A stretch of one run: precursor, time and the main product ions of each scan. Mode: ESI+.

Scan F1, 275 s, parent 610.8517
215.128 999
609.326 383
125.094 172
303.178 160
89.057 130
260.157 112
171.099 104
216.130 101
133.086 100
165.089 100

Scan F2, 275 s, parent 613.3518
215.129 999
611.349 317
133.085 250
610.327 192
89.058 191
259.153 165
303.176 163
121.074 137
610.818 134
125.095 128

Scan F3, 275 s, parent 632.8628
215.128 999
632.858 191
615.346 126
216.130 122
133.084 115
631.347 112
629.344 107
630.372 92
617.362 90
227.128 87

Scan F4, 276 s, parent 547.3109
227.128 999
511.290 669
529.302 591
373.222 548
545.343 537
387.239 529
387.201 481
401.214 432
545.290 427
125.095 424

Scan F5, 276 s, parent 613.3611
215.127 999
611.323 797
133.088 454
227.125 385
177.114 366
610.336 349
97.100 294
610.838 291
216.127 278
303.179 271

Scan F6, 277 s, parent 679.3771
679.371 999
215.127 586
677.384 289
676.888 222
125.095 192
216.130 160
676.355 134
668.380 75
197.118 74
189.044 71

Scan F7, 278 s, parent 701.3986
215.127 999
698.900 476
699.401 361
698.369 230
216.133 207
133.089 144
189.113 143
171.103 142
89.059 138
260.154 96

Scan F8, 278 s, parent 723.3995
723.399 999
215.126 765
721.417 286
720.915 198
184.072 166
89.057 127
720.395 120
133.084 111
259.155 100
197.113 92

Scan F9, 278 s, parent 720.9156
215.127 999
720.916 513
718.419 293
719.405 287
89.058 283
133.085 230
719.365 224
189.114 189
216.134 166
717.424 148

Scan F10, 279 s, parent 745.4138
745.408 999
215.127 925
743.421 563
742.397 193
213.147 146
729.431 146
742.915 141
683.909 139
121.076 136
437.247 129

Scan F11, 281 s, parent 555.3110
555.315 999
553.290 109
553.333 104
552.308 97
521.353 87
121.100 83
125.092 77
143.105 76
109.099 68
369.261 68

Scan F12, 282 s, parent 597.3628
597.359 999
595.343 449
594.331 275
423.200 216
409.246 198
177.111 168
581.331 163
353.226 141
125.095 135
199.133 116

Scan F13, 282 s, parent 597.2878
597.290 999
595.341 232
423.196 96
215.127 94
409.184 70
594.288 64
437.215 62
424.206 60
211.096 60
594.332 52

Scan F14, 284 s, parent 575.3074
227.126 999
387.202 569
415.234 551
575.314 515
557.297 448
573.305 348
125.096 331
171.102 310
539.291 290
245.132 241

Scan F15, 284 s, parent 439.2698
439.267 999
289.113 204
81.064 194
437.288 190
227.126 163
133.083 149
171.134 145
437.226 141
163.037 123
171.102 113

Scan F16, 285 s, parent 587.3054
569.297 999
227.126 996
585.325 440
587.304 373
584.317 346
415.222 316
89.058 293
584.380 293
215.129 270
383.211 256

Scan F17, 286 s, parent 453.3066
171.138 999
451.267 382
453.304 245
172.144 160
451.231 145
451.354 111
121.100 88
450.379 87
167.105 85
435.260 83

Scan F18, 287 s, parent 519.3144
519.316 999
517.319 133
517.278 88
359.238 48
171.136 43
125.096 27
517.783 25
501.347 25
499.310 21
501.299 21

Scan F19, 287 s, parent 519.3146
519.316 999
517.308 125
215.127 37
171.138 36
305.170 29
516.315 28
499.295 27
83.083 26
85.065 25
119.082 24

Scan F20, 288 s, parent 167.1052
167.106 999
84.958 305
149.092 208
139.113 182
125.978 117
99.038 104
165.086 104
150.087 91
95.093 84
81.031 81

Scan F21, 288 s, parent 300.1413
245.072 999
125.096 867
189.116 793
165.020 779
213.038 750
95.086 691
229.092 647
97.098 632
195.031 617
197.069 617

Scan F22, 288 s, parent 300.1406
263.086 999
134.109 982
244.095 947
212.086 792
125.094 775
255.155 620
91.053 603
185.053 603
225.070 603
282.167 603

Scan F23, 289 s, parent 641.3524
641.356 999
638.870 566
639.345 500
199.135 406
638.380 390
215.128 374
171.135 291
625.319 246
639.280 222
205.121 216

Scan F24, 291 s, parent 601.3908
601.389 999
599.341 843
598.335 411
117.089 330
323.253 244
397.226 208
415.232 183
199.132 170
89.058 165
585.336 165

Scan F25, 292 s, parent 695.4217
695.418 999
693.391 441
692.393 318
692.911 157
184.071 156
227.128 115
692.474 112
199.132 98
693.884 95
133.088 80

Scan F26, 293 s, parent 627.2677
627.271 999
624.030 631
439.158 317
625.315 279
625.360 202
245.067 188
227.126 170
624.336 144
457.187 126
625.038 111

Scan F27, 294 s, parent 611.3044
611.306 999
423.198 98
609.330 84
211.093 51
608.353 45
437.209 42
609.283 32
215.127 30
87.043 26
593.364 23

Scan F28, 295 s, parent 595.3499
595.345 999
593.334 644
215.128 353
189.115 157
271.191 131
592.280 131
323.256 129
351.209 120
223.134 111
303.177 111

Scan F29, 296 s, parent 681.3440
681.351 999
679.397 275
679.337 158
678.401 132
215.129 96
171.101 84
199.129 79
335.222 78
493.240 72
679.450 72

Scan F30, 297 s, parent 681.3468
681.348 999
679.344 258
679.378 228
678.388 193
215.126 155
133.087 146
493.233 82
678.899 72
679.470 71
677.874 65

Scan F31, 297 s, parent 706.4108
706.416 999
703.432 448
703.374 315
704.401 300
215.129 249
704.445 249
209.116 183
184.070 149
199.100 140
677.405 140

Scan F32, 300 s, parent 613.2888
611.303 999
429.244 652
599.346 622
425.184 601
613.293 549
227.129 515
125.094 388
610.356 333
143.106 313
215.126 302

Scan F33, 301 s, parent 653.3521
653.353 999
651.371 312
651.329 135
493.236 120
465.243 90
215.125 87
184.072 80
125.097 67
650.388 63
649.357 59

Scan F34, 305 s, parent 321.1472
245.068 999
321.145 893
227.062 749
263.077 697
161.060 507
319.187 477
151.071 447
209.047 416
176.081 409
246.073 394

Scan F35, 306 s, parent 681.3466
681.346 999
679.462 398
679.402 137
679.372 112
215.127 108
678.396 70
679.328 69
227.128 58
171.098 55
678.914 52

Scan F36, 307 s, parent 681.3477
681.348 999
679.461 662
679.401 323
678.887 196
215.128 151
678.402 140
321.242 87
493.236 78
184.072 75
89.057 71

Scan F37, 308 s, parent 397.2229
397.222 999
395.238 180
145.093 137
171.095 127
301.167 123
360.231 117
394.681 117
99.063 113
143.082 110
149.046 110

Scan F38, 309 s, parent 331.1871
331.189 999
277.226 111
93.071 101
133.093 101
295.239 96
83.089 94
277.199 86
192.102 83
145.060 73
194.164 73

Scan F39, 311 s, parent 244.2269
244.228 999
227.196 171
214.103 113
148.075 86
234.142 86
79.051 76
174.053 76
200.043 76
162.097 74
229.074 69

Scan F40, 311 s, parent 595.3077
595.309 999
593.305 275
593.340 259
407.203 134
89.056 118
109.097 74
592.314 68
592.359 68
419.164 66
143.107 62

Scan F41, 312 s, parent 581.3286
581.336 999
579.346 858
578.340 189
99.043 183
363.211 183
123.074 172
395.204 158
221.112 153
579.400 153
133.083 144

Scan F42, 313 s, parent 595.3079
595.307 999
593.330 217
173.130 79
171.103 71
155.100 59
592.377 55
133.068 53
365.246 46
592.327 46
111.077 45

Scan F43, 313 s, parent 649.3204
649.321 999
646.420 231
647.364 218
646.386 208
647.406 193
133.086 113
227.130 107
235.096 107
335.221 95
249.105 91

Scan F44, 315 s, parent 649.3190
649.322 999
647.394 274
646.374 164
647.340 147
227.126 131
215.129 124
646.430 112
249.106 102
199.132 82
645.386 75

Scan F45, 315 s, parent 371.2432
268.260 999
97.097 562
153.017 374
323.216 336
337.240 312
127.111 304
173.146 265
151.130 242
369.180 242
213.115 234

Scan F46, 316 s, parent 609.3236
609.324 999
607.340 519
606.395 235
606.352 195
227.124 142
607.398 135
199.133 118
249.104 112
127.110 86
421.220 84

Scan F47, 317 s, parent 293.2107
293.212 999
277.222 204
179.105 175
95.082 162
99.079 155
275.201 133
107.085 110
117.076 110
123.080 110
195.140 110

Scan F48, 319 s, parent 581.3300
581.331 999
579.354 325
393.225 79
578.323 79
421.223 68
137.094 66
89.054 58
578.368 57
351.221 55
373.218 52

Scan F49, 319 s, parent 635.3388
635.342 999
633.366 243
632.361 107
633.417 86
632.861 69
249.107 50
447.239 44
409.222 43
207.145 36
593.407 31

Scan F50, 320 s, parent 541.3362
399.235 999
541.335 507
539.350 486
369.224 444
353.235 350
227.127 339
125.095 329
524.324 294
293.208 231
228.130 218

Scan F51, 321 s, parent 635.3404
635.343 999
633.360 236
632.355 88
447.223 57
632.848 57
249.107 50
475.237 39
139.074 37
133.096 33
411.233 33

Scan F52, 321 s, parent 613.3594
227.126 999
611.336 999
387.238 639
610.336 509
369.231 451
595.353 362
163.111 350
245.146 311
283.149 305
171.097 289

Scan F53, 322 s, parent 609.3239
609.326 999
421.216 100
607.346 92
606.330 75
437.225 72
215.130 70
427.359 58
438.220 55
423.234 52
591.350 52

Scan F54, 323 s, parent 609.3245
609.326 999
421.219 52
606.354 50
607.332 48
607.389 43
133.086 33
606.402 31
606.303 28
89.057 28
591.356 27

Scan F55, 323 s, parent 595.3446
595.344 999
593.337 330
592.360 180
275.121 121
409.221 116
592.866 102
125.094 78
349.205 77
557.351 72
371.222 61

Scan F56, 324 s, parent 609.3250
609.325 999
421.220 91
607.358 82
607.334 80
437.205 42
399.225 40
155.103 38
591.347 35
187.136 33
211.100 32

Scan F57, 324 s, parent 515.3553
515.353 999
513.341 176
512.342 101
436.277 71
356.190 69
513.295 68
139.109 67
417.301 57
293.216 56
291.194 55

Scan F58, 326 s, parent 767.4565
767.456 999
765.446 141
227.124 75
764.453 69
579.349 61
763.419 40
511.349 38
765.342 38
763.481 35
437.207 34

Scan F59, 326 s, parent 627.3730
439.268 999
624.029 944
624.347 925
227.128 922
625.322 919
171.102 710
415.234 675
625.366 620
609.374 479
397.224 456

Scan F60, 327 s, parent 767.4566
767.455 999
765.415 186
764.442 81
227.124 78
579.354 75
511.330 48
763.924 41
580.352 41
765.529 40
763.435 38
